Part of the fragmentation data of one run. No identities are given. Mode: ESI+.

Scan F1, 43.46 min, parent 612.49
- 221.0378 [10]
- 226.9283 [9]
- 267.0157 [15]
- 267.9865 [7]
- 269.0800 [6]
- 273.1760 [9]
- 281.0634 [9]
- 282.1008 [7]
- 284.8439 [5]
- 291.2496 [8]
- 308.8684 [5]
- 317.3141 [7]
- 330.6520 [6]
- 341.0204 [5]
- 352.7283 [14]
- 355.0063 [90]
- 356.0239 [100]
- 357.0661 [60]
- 358.1481 [12]
- 363.0175 [7]
- 370.9632 [5]
- 372.0154 [6]
- 373.2057 [4]
- 408.8790 [52]
- 429.9730 [5]
- 430.7833 [23]
- 476.7878 [92]
- 540.6967 [35]
- 541.2997 [17]
- 544.7001 [79]
- 564.5615 [4]
- 581.6762 [7]
- 593.9880 [6]
- 595.0606 [6]
- 603.0642 [5]
- 603.8256 [12]

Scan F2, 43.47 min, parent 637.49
- 177.1525 [8]
- 199.1985 [10]
- 221.0316 [15]
- 265.0609 [14]
- 272.8672 [19]
- 273.7270 [20]
- 309.1429 [9]
- 318.9501 [8]
- 339.3376 [7]
- 341.1067 [19]
- 353.2675 [7]
- 356.2021 [10]
- 377.6891 [26]
- 378.3012 [9]
- 385.1611 [24]
- 386.7570 [27]
- 387.9149 [7]
- 399.6696 [16]
- 443.7595 [13]
- 454.8189 [63]
- 455.7651 [13]
- 493.8700 [6]
- 499.8084 [11]
- 500.8687 [16]
- 502.8292 [100]
- 567.6111 [7]
- 568.7969 [18]
- 576.0435 [7]
- 584.6788 [27]
- 585.5760 [9]
- 590.7799 [13]
- 607.0015 [15]
- 608.2266 [17]
- 619.4730 [9]
- 620.2610 [20]
- 628.7924 [10]

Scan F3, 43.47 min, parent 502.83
- 175.9202 [4]
- 177.1077 [19]
- 199.1235 [17]
- 221.0559 [48]
- 243.1480 [11]
- 264.9520 [22]
- 282.2980 [5]
- 283.2256 [3]
- 309.1211 [11]
- 318.7741 [4]
- 319.8007 [20]
- 353.1950 [10]
- 384.8383 [3]
- 397.0942 [15]
- 405.9996 [7]
- 437.2683 [5]
- 441.1309 [9]
- 450.7163 [17]
- 458.8441 [10]
- 472.2842 [10]
- 480.8613 [16]
- 485.1858 [21]
- 494.2169 [100]
- 494.8535 [5]
- 496.9984 [4]

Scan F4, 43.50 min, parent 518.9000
- 155.0751 [23]
- 163.1994 [9]
- 165.0608 [38]
- 167.1212 [5]
- 175.1368 [11]
- 177.0032 [46]
- 191.2225 [18]
- 193.1485 [6]
- 209.1406 [42]
- 221.1821 [100]
- 238.9591 [5]
- 243.0963 [89]
- 265.1616 [72]
- 267.8918 [71]
- 270.8009 [15]
- 288.2226 [8]
- 296.8985 [47]
- 300.2318 [7]
- 309.0695 [34]
- 312.2614 [9]
- 317.7803 [40]
- 324.9617 [4]
- 332.3290 [9]
- 333.1539 [35]
- 353.0953 [40]
- 371.0462 [21]
- 377.4044 [37]
- 385.4413 [53]
- 397.1016 [39]
- 428.7341 [5]
- 451.8182 [6]
- 472.7616 [9]
- 473.4162 [47]
- 474.7996 [99]
- 497.7397 [56]
- 503.3283 [9]

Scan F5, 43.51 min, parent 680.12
- 226.9399 [7]
- 397.0295 [8]
- 408.9078 [17]
- 428.9479 [30]
- 430.9262 [7]
- 455.0643 [7]
- 456.7120 [6]
- 474.8691 [5]
- 491.5505 [4]
- 496.9008 [21]
- 498.9938 [6]
- 503.0776 [5]
- 542.8132 [46]
- 544.0497 [13]
- 544.9001 [29]
- 550.7259 [5]
- 565.1442 [13]
- 566.5881 [7]
- 610.8422 [100]
- 611.8010 [20]
- 612.7543 [12]
- 620.0161 [6]
- 621.0237 [6]
- 623.3508 [14]
- 632.6769 [47]
- 633.8253 [16]
- 635.1570 [6]
- 636.1077 [5]
- 647.4289 [4]
- 648.2939 [6]
- 658.2004 [6]
- 660.6033 [8]
- 661.4476 [27]
- 662.4868 [7]
- 663.1335 [13]
- 663.9199 [5]

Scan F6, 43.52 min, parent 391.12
- 112.9790 [7]
- 149.0438 [100]
- 166.9025 [26]
- 278.9800 [38]
- 321.8838 [8]
- 322.9361 [3]

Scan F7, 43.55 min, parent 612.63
- 221.1335 [9]
- 222.0701 [3]
- 226.9484 [5]
- 265.1384 [5]
- 267.0285 [13]
- 267.9684 [6]
- 269.1064 [5]
- 273.1272 [3]
- 273.8884 [3]
- 281.1046 [9]
- 282.0868 [6]
- 283.1177 [6]
- 291.2426 [5]
- 308.8412 [4]
- 330.6654 [6]
- 353.2711 [3]
- 355.0718 [88]
- 356.0634 [100]
- 357.0563 [61]
- 358.0977 [9]
- 362.8816 [6]
- 370.9809 [6]
- 372.0724 [4]
- 372.9695 [3]
- 396.7867 [6]
- 408.9009 [26]
- 430.1041 [4]
- 430.9266 [13]
- 476.8541 [59]
- 540.8996 [40]
- 544.7402 [41]
- 559.7294 [4]
- 581.9149 [7]
- 594.0480 [4]
- 595.1461 [4]
- 603.7851 [14]

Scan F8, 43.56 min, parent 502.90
- 177.0659 [26]
- 199.2238 [7]
- 221.1621 [26]
- 222.0602 [3]
- 243.2567 [21]
- 265.2280 [13]
- 287.0410 [3]
- 309.1683 [4]
- 317.6869 [4]
- 318.9858 [5]
- 320.0405 [10]
- 352.9902 [21]
- 370.8849 [3]
- 384.1651 [3]
- 396.9722 [12]
- 397.9819 [4]
- 414.8394 [6]
- 419.1852 [5]
- 435.1601 [6]
- 436.8510 [4]
- 450.1313 [11]
- 450.8171 [6]
- 458.7331 [20]
- 480.7108 [6]
- 485.1736 [4]
- 494.3456 [100]
- 495.3528 [9]

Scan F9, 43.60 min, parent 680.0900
- 272.9479 [12]
- 408.8193 [42]
- 428.8519 [30]
- 454.8712 [8]
- 474.9314 [9]
- 496.8777 [32]
- 498.9742 [7]
- 542.7344 [30]
- 543.7794 [11]
- 544.8511 [11]
- 565.0069 [6]
- 567.0939 [11]
- 583.3323 [6]
- 604.2901 [6]
- 610.7526 [100]
- 611.8847 [36]
- 612.7476 [10]
- 618.3478 [7]
- 619.4064 [6]
- 620.2509 [10]
- 623.0853 [28]
- 632.3096 [19]
- 632.9611 [27]
- 633.7073 [12]
- 635.2277 [14]
- 644.9455 [6]
- 647.2200 [6]
- 650.4168 [6]
- 652.0355 [10]
- 653.1907 [6]
- 656.0213 [9]
- 657.1660 [6]
- 661.2115 [27]
- 662.2372 [12]
- 663.2817 [29]
- 670.8179 [9]

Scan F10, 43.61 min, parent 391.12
- 113.0525 [6]
- 148.9488 [100]
- 167.0345 [26]
- 260.2707 [7]
- 260.9451 [7]
- 278.9679 [37]
- 321.9387 [12]
- 322.8705 [5]

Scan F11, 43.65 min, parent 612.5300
- 221.0977 [6]
- 222.0424 [3]
- 266.9938 [11]
- 267.9540 [8]
- 268.9050 [4]
- 280.9901 [6]
- 282.0530 [5]
- 283.1212 [3]
- 291.2816 [4]
- 340.9942 [3]
- 352.9258 [5]
- 355.0475 [71]
- 356.0305 [100]
- 357.0587 [49]
- 358.1465 [4]
- 370.9921 [4]
- 372.0657 [5]
- 408.8262 [14]
- 428.8731 [5]
- 429.8066 [3]
- 430.8841 [8]
- 476.7917 [25]
- 540.8763 [28]
- 543.9358 [4]
- 544.8187 [16]
- 581.9904 [3]
- 594.4799 [4]
- 603.8394 [8]

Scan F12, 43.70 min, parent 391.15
- 113.0083 [7]
- 148.9458 [100]
- 166.9276 [28]
- 279.0686 [38]
- 321.8670 [9]
- 323.0079 [4]

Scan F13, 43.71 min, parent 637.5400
- 177.0493 [5]
- 199.1378 [6]
- 221.1222 [12]
- 243.1382 [7]
- 265.1317 [8]
- 272.8882 [20]
- 309.1060 [5]
- 318.9698 [15]
- 333.6653 [8]
- 340.9943 [14]
- 352.9734 [4]
- 355.7947 [17]
- 377.7926 [20]
- 385.1854 [11]
- 386.8300 [40]
- 387.9501 [5]
- 454.7962 [100]
- 455.8844 [15]
- 494.3235 [19]
- 500.0909 [4]
- 500.8471 [14]
- 502.9052 [70]
- 552.4249 [4]
- 563.0356 [5]
- 568.7551 [16]
- 569.8446 [5]
- 584.8611 [17]
- 590.8281 [10]
- 605.1573 [5]
- 606.7647 [12]
- 607.4717 [6]
- 608.4479 [6]
- 619.4274 [9]
- 620.4536 [15]
- 627.3606 [10]
- 628.5915 [4]

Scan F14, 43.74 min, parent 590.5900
- 221.1154 [4]
- 226.9554 [6]
- 272.8849 [25]
- 291.2371 [11]
- 309.2551 [3]
- 317.3508 [7]
- 335.1962 [4]
- 340.9223 [15]
- 352.8258 [14]
- 361.2090 [4]
- 386.9077 [12]
- 397.1187 [4]
- 408.2894 [10]
- 408.9241 [69]
- 454.8913 [42]
- 510.0653 [3]
- 518.8859 [100]
- 520.0278 [8]
- 522.7260 [36]
- 528.7275 [3]
- 537.8421 [5]
- 559.6972 [7]
- 564.3061 [4]
- 573.2495 [5]
- 581.8061 [45]

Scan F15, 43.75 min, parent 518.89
- 147.1801 [5]
- 164.9996 [17]
- 173.0102 [7]
- 176.9604 [20]
- 191.1756 [13]
- 199.2159 [24]
- 209.0846 [51]
- 211.1577 [5]
- 221.1704 [53]
- 235.1523 [8]
- 239.2636 [7]
- 243.1048 [28]
- 243.7596 [6]
- 245.7224 [100]
- 253.3168 [11]
- 255.1238 [6]
- 264.8581 [17]
- 274.2101 [9]
- 281.0646 [11]
- 295.7145 [8]
- 297.1372 [10]
- 308.8339 [20]
- 315.2137 [11]
- 316.1685 [10]
- 353.1941 [6]
- 358.9786 [7]
- 362.1213 [6]
- 376.1325 [11]
- 399.7964 [8]
- 427.8697 [6]
- 429.1268 [37]
- 438.9875 [6]
- 474.7757 [15]
- 489.0706 [5]
- 496.7574 [26]
- 497.3849 [7]

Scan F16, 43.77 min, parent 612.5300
- 221.0574 [10]
- 226.9171 [3]
- 267.0120 [11]
- 268.0113 [8]
- 268.9896 [4]
- 273.1903 [7]
- 281.0222 [9]
- 282.1249 [6]
- 283.1809 [6]
- 291.0915 [3]
- 341.0096 [4]
- 352.8804 [5]
- 355.0296 [81]
- 356.0505 [100]
- 357.0648 [58]
- 358.1199 [7]
- 362.9250 [4]
- 370.9401 [4]
- 372.0095 [4]
- 374.8386 [3]
- 408.9213 [19]
- 428.8355 [4]
- 430.1425 [5]
- 430.9702 [10]
- 476.6983 [37]
- 540.8741 [28]
- 543.9233 [5]
- 544.7516 [26]
- 565.5757 [4]
- 577.9658 [4]
- 581.8282 [3]
- 593.9706 [6]
- 595.1951 [5]
- 603.8288 [8]

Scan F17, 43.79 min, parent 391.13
- 112.9681 [7]
- 148.9539 [100]
- 166.9339 [28]
- 278.9802 [36]
- 321.9193 [7]
- 322.9682 [4]

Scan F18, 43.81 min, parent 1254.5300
- 683.1116 [15]
- 903.4589 [16]
- 936.5157 [17]
- 990.9288 [16]
- 991.6606 [12]
- 1002.6106 [13]
- 1116.6564 [26]
- 1117.6237 [15]
- 1118.5967 [12]
- 1126.7229 [20]
- 1129.5441 [15]
- 1144.6082 [30]
- 1167.4617 [20]
- 1169.6611 [100]
- 1170.6750 [17]
- 1180.2555 [13]
- 1184.7198 [23]
- 1185.9099 [18]
- 1186.6554 [39]
- 1195.6868 [24]
- 1198.3308 [15]
- 1207.3320 [38]
- 1208.2362 [12]
- 1209.2108 [21]
- 1217.8192 [22]
- 1219.9492 [20]
- 1220.8306 [17]
- 1225.4734 [24]
- 1230.5835 [46]
- 1231.6317 [15]
- 1234.9453 [40]
- 1235.7969 [65]
- 1236.8687 [33]
- 1239.2031 [12]
- 1242.4043 [15]
- 1245.1072 [13]

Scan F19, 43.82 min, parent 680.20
- 272.8008 [11]
- 340.8210 [9]
- 408.9416 [21]
- 427.2519 [6]
- 428.8868 [36]
- 429.9824 [4]
- 454.7646 [8]
- 474.5608 [15]
- 496.8629 [25]
- 498.0125 [9]
- 541.4335 [6]
- 542.8500 [38]
- 543.8411 [13]
- 544.8246 [7]
- 564.8064 [10]
- 566.1611 [4]
- 567.1659 [10]
- 610.8793 [100]
- 611.8599 [32]
- 612.8642 [14]
- 619.4443 [4]
- 620.5417 [5]
- 623.2357 [14]
- 624.3440 [5]
- 632.6898 [45]
- 633.6179 [11]
- 634.5701 [4]
- 635.3951 [8]
- 650.4295 [10]
- 651.2642 [5]
- 660.8927 [11]
- 661.6039 [12]
- 662.6672 [19]
- 663.4714 [15]
- 665.4969 [4]
- 670.6306 [5]

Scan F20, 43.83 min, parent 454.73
- 204.9941 [5]
- 272.8690 [100]
- 318.9944 [34]
- 386.8036 [58]

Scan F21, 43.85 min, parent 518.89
- 165.0990 [35]
- 166.8373 [11]
- 176.9647 [43]
- 177.9488 [11]
- 199.0657 [60]
- 199.8680 [14]
- 209.0981 [41]
- 221.1573 [78]
- 229.7866 [33]
- 246.0893 [49]
- 253.1990 [29]
- 255.1186 [26]
- 271.0612 [32]
- 273.7606 [56]
- 287.0994 [23]
- 288.2112 [12]
- 290.1476 [26]
- 295.9427 [43]
- 312.1674 [37]
- 317.3718 [77]
- 332.2233 [27]
- 339.7340 [16]
- 343.1550 [17]
- 353.1320 [37]
- 372.3134 [14]
- 376.3453 [24]
- 397.3650 [19]
- 398.3196 [15]
- 429.2920 [24]
- 432.1947 [23]
- 447.3990 [11]
- 473.1650 [29]
- 474.7614 [100]
- 496.9388 [61]
- 502.6787 [36]
- 503.5660 [19]

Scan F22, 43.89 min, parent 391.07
- 112.9916 [7]
- 148.9334 [100]
- 166.9705 [27]
- 279.0372 [40]
- 321.9282 [8]
- 322.9709 [3]

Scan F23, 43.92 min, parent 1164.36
- 353.2309 [3]
- 441.1697 [3]
- 485.2688 [4]
- 749.3322 [4]
- 819.2692 [3]
- 1026.3474 [3]
- 1095.8054 [4]
- 1145.3708 [100]
- 1146.3826 [48]
- 1147.5227 [13]

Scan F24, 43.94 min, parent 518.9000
- 164.9905 [79]
- 173.2155 [26]
- 177.0547 [73]
- 192.8909 [17]
- 199.0942 [23]
- 209.1450 [54]
- 221.1263 [99]
- 228.8511 [18]
- 229.7723 [100]
- 237.1196 [27]
- 265.0131 [70]
- 265.9138 [20]
- 271.0315 [44]
- 282.3004 [20]
- 295.6882 [16]
- 297.0094 [23]
- 299.3236 [15]
- 300.1754 [22]
- 303.3514 [27]
- 309.1271 [28]
- 332.2030 [36]
- 333.6510 [74]
- 353.1526 [16]
- 354.7964 [14]
- 355.7382 [67]
- 375.1776 [14]
- 377.6547 [24]
- 385.1174 [67]
- 386.1958 [15]
- 397.2533 [26]
- 420.1917 [20]
- 428.8127 [48]
- 465.7254 [20]
- 472.9456 [21]
- 474.7267 [96]
- 496.7711 [69]

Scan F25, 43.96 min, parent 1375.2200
- 1179.3555 [24]
- 1180.0985 [31]
- 1221.8073 [28]
- 1234.6213 [25]
- 1239.7983 [27]
- 1253.2726 [26]
- 1269.5767 [21]
- 1270.1797 [37]
- 1282.2223 [25]
- 1290.0950 [39]
- 1297.0879 [24]
- 1305.4006 [33]
- 1307.1204 [58]
- 1309.1195 [82]
- 1311.7845 [24]
- 1314.9297 [23]
- 1317.2314 [28]
- 1320.0549 [31]
- 1324.8499 [48]
- 1325.6381 [35]
- 1327.5216 [29]
- 1329.9139 [24]
- 1332.0934 [65]
- 1337.7953 [83]
- 1338.6711 [26]
- 1339.4395 [22]
- 1340.1379 [35]
- 1340.9967 [28]
- 1343.0200 [50]
- 1344.8318 [43]
- 1345.7592 [72]
- 1352.6880 [46]
- 1353.3568 [43]
- 1354.5593 [100]
- 1356.6688 [84]
- 1358.0370 [62]

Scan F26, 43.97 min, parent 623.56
- 177.1423 [6]
- 199.1065 [4]
- 221.1000 [16]
- 252.1796 [6]
- 265.1259 [7]
- 282.3224 [5]
- 309.1118 [6]
- 312.6895 [4]
- 313.3422 [9]
- 319.8187 [12]
- 341.7083 [16]
- 353.1955 [4]
- 357.0847 [14]
- 385.7819 [16]
- 397.0109 [4]
- 429.4875 [5]
- 473.6593 [4]
- 486.9658 [4]
- 494.1272 [12]
- 495.0903 [5]
- 502.8743 [100]
- 508.6852 [4]
- 554.9022 [10]
- 561.7776 [4]
- 564.3888 [5]
- 570.9083 [22]
- 576.3622 [6]
- 577.0032 [6]
- 578.1241 [5]
- 593.1019 [19]
- 594.6591 [4]
- 604.8312 [7]
- 605.6559 [12]
- 606.3416 [23]
- 608.3264 [6]
- 614.7574 [43]

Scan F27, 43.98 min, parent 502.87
- 177.0462 [9]
- 199.0857 [10]
- 221.1975 [16]
- 238.2364 [3]
- 243.0377 [10]
- 244.1928 [8]
- 265.0310 [15]
- 296.0191 [9]
- 309.1327 [5]
- 310.0582 [4]
- 318.1925 [11]
- 331.1428 [10]
- 352.9255 [6]
- 440.9865 [4]
- 441.7866 [8]
- 450.3813 [20]
- 459.2213 [20]
- 472.3687 [13]
- 480.5850 [14]
- 485.4383 [5]
- 494.1856 [100]
- 494.8330 [43]

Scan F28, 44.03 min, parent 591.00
- 177.0539 [5]
- 221.1333 [4]
- 251.7167 [6]
- 273.1563 [12]
- 291.1800 [8]
- 308.9328 [5]
- 330.7186 [9]
- 335.1158 [3]
- 340.8747 [5]
- 352.7474 [11]
- 386.8375 [6]
- 396.4406 [4]
- 397.1965 [4]
- 408.7558 [36]
- 454.8219 [17]
- 518.7194 [47]
- 519.4828 [47]
- 522.8401 [12]
- 537.7615 [5]
- 538.3931 [3]
- 559.9511 [9]
- 573.2564 [7]
- 581.8661 [100]

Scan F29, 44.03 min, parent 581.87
- 177.1007 [9]
- 199.1626 [4]
- 211.0714 [3]
- 221.1890 [8]
- 247.3064 [3]
- 265.0670 [3]
- 291.1476 [20]
- 309.3147 [10]
- 317.0435 [5]
- 335.1893 [4]
- 367.3030 [3]
- 374.1354 [4]
- 465.7881 [5]
- 474.8493 [4]
- 485.1199 [4]
- 510.1796 [4]
- 518.7468 [100]
- 519.5084 [3]
- 537.9426 [9]
- 554.9982 [5]
- 559.7242 [9]
- 564.2457 [4]

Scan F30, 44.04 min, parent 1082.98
- 901.0315 [20]
- 923.4222 [30]
- 956.9084 [19]
- 985.2441 [19]
- 987.5604 [42]
- 990.7101 [36]
- 1003.8926 [28]
- 1009.3977 [21]
- 1018.8613 [19]
- 1025.0750 [19]
- 1028.3091 [21]
- 1033.1409 [24]
- 1035.3325 [28]
- 1036.6838 [83]
- 1037.6169 [53]
- 1038.8861 [19]
- 1042.7111 [53]
- 1045.5242 [25]
- 1047.1262 [35]
- 1047.8363 [19]
- 1049.5759 [25]
- 1050.6687 [23]
- 1051.9424 [45]
- 1055.0251 [34]
- 1056.4310 [80]
- 1057.7988 [67]
- 1058.9575 [41]
- 1059.6846 [24]
- 1060.3602 [29]
- 1061.9216 [24]
- 1063.3315 [100]
- 1064.2549 [51]
- 1064.9873 [89]
- 1065.8917 [63]
- 1066.8813 [25]
- 1072.6804 [19]

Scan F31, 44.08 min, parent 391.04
- 113.0000 [7]
- 148.9567 [100]
- 166.9484 [28]
- 279.0486 [40]
- 321.9917 [7]
- 322.9584 [3]

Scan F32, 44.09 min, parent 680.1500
- 272.9776 [13]
- 340.8875 [6]
- 408.9078 [14]
- 428.7807 [27]
- 430.0023 [4]
- 474.8723 [10]
- 494.9747 [4]
- 496.8050 [44]
- 542.8005 [50]
- 543.8360 [11]
- 564.7921 [5]
- 566.1147 [3]
- 567.0680 [12]
- 587.0636 [4]
- 593.9490 [6]
- 594.9871 [4]
- 599.6724 [3]
- 603.7116 [4]
- 610.8294 [100]
- 611.8780 [22]
- 612.8337 [10]
- 618.4227 [5]
- 623.1376 [14]
- 632.7260 [65]
- 633.9637 [12]
- 635.1339 [4]
- 636.0167 [3]
- 640.2582 [4]
- 641.1317 [5]
- 650.6381 [5]
- 651.6249 [6]
- 654.5335 [3]
- 661.1116 [27]
- 661.9742 [10]
- 663.1340 [21]
- 678.5233 [5]

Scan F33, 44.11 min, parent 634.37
- 177.1739 [7]
- 221.1529 [19]
- 243.2209 [8]
- 273.7460 [8]
- 282.2053 [7]
- 291.3134 [20]
- 308.9774 [12]
- 317.3456 [14]
- 330.6747 [32]
- 335.1031 [9]
- 352.6567 [29]
- 353.3336 [8]
- 396.8307 [13]
- 428.9227 [24]
- 440.4005 [7]
- 452.8336 [10]
- 458.4004 [8]
- 462.6723 [7]
- 496.8371 [46]
- 497.7726 [10]
- 519.0550 [9]
- 540.8113 [10]
- 562.6463 [100]
- 563.4426 [13]
- 564.6928 [69]
- 565.8350 [24]
- 566.9701 [8]
- 581.9278 [14]
- 586.8716 [13]
- 599.2706 [9]
- 603.8533 [23]
- 615.0007 [7]
- 615.8575 [13]
- 617.3309 [12]
- 624.7587 [6]
- 625.8106 [8]

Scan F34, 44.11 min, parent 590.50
- 221.0435 [5]
- 273.2683 [14]
- 291.1991 [12]
- 309.2291 [3]
- 317.3881 [8]
- 335.1475 [3]
- 340.8290 [4]
- 352.8481 [14]
- 374.7557 [7]
- 386.8953 [4]
- 396.6774 [5]
- 408.7895 [17]
- 454.9561 [10]
- 518.9067 [100]
- 520.1933 [4]
- 522.7407 [8]
- 537.8446 [5]
- 560.0275 [6]
- 564.4765 [3]
- 573.2581 [3]
- 581.7823 [37]

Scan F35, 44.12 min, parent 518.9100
- 165.1158 [75]
- 168.0826 [23]
- 177.0495 [36]
- 199.0386 [49]
- 209.0580 [55]
- 219.0839 [20]
- 221.2169 [100]
- 224.0361 [12]
- 230.2260 [49]
- 234.9539 [12]
- 237.1772 [15]
- 238.2501 [14]
- 243.2098 [66]
- 252.0936 [24]
- 253.2068 [12]
- 255.9737 [16]
- 265.1505 [72]
- 268.2604 [31]
- 279.2674 [10]
- 288.0067 [30]
- 295.7192 [10]
- 299.1367 [15]
- 309.1320 [43]
- 312.0595 [19]
- 326.7639 [26]
- 341.2612 [22]
- 353.2335 [41]
- 359.3841 [10]
- 360.3136 [22]
- 372.3203 [13]
- 385.2242 [57]
- 428.8830 [41]
- 459.3588 [18]
- 473.1054 [17]
- 474.9317 [36]
- 497.1413 [36]

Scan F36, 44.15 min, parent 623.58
- 177.1386 [9]
- 199.1064 [5]
- 221.1297 [15]
- 243.0408 [8]
- 265.0579 [12]
- 313.1488 [12]
- 319.7147 [13]
- 341.7856 [29]
- 357.3103 [12]
- 358.2250 [5]
- 363.7823 [29]
- 385.6824 [18]
- 419.0983 [4]
- 427.8266 [4]
- 429.7481 [8]
- 436.3488 [5]
- 473.8793 [7]
- 481.3184 [6]
- 494.1711 [12]
- 502.8772 [100]
- 508.9225 [7]
- 533.0385 [5]
- 554.8026 [15]
- 555.8588 [7]
- 561.9843 [4]
- 571.0842 [26]
- 576.9596 [26]
- 578.1205 [5]
- 592.7010 [12]
- 593.3696 [4]
- 594.8459 [5]
- 605.3181 [10]
- 606.2087 [22]
- 606.9251 [8]
- 608.3738 [7]
- 614.8390 [52]

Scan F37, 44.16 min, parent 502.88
- 176.9232 [20]
- 221.1607 [13]
- 239.1796 [5]
- 243.0198 [17]
- 282.2864 [5]
- 300.2770 [6]
- 317.7180 [10]
- 361.9063 [10]
- 428.2520 [3]
- 450.1120 [4]
- 459.3573 [4]
- 472.2979 [15]
- 481.3569 [4]
- 485.4364 [5]
- 494.2211 [100]

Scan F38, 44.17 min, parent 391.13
- 112.9802 [6]
- 148.9210 [100]
- 167.0066 [26]
- 260.7447 [11]
- 279.0677 [35]
- 321.9420 [5]

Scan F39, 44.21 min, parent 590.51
- 177.1339 [3]
- 221.0363 [4]
- 272.9888 [5]
- 273.7598 [8]
- 291.2078 [10]
- 308.8595 [7]
- 317.3679 [8]
- 330.8113 [6]
- 339.6975 [3]
- 352.7810 [13]
- 408.8646 [15]
- 454.8330 [8]
- 518.9304 [100]
- 519.7700 [3]
- 522.8303 [8]
- 537.8800 [7]
- 559.8736 [5]
- 572.4817 [3]
- 573.4307 [7]
- 581.7950 [37]

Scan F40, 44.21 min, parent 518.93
- 148.9768 [10]
- 165.0735 [65]
- 173.0274 [9]
- 174.9583 [18]
- 177.1096 [29]
- 199.1336 [56]
- 201.1265 [13]
- 209.0230 [41]
- 221.0310 [94]
- 235.1833 [10]
- 239.0571 [10]
- 243.0558 [34]
- 264.9251 [31]
- 265.7642 [9]
- 279.1319 [12]
- 283.2155 [15]
- 287.0183 [11]
- 290.1793 [15]
- 308.9059 [17]
- 332.1210 [18]
- 341.1380 [16]
- 353.1984 [31]
- 355.7256 [8]
- 359.3184 [12]
- 370.3322 [12]
- 376.2537 [15]
- 385.0671 [25]
- 397.0380 [17]
- 398.2287 [11]
- 418.7935 [14]
- 429.2464 [15]
- 443.3565 [9]
- 473.1733 [27]
- 474.9177 [100]
- 496.7315 [67]
- 497.4328 [12]

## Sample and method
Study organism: Uncultured marine microbial community
Acquired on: LTQ
Sample: setting: water column depth 140 m; method: positive ionization, LTQ; material: marine particulate organic matter; extract: intact polar lipids
Title: Intact Polar Lipids from Marine Particulate Org Surface
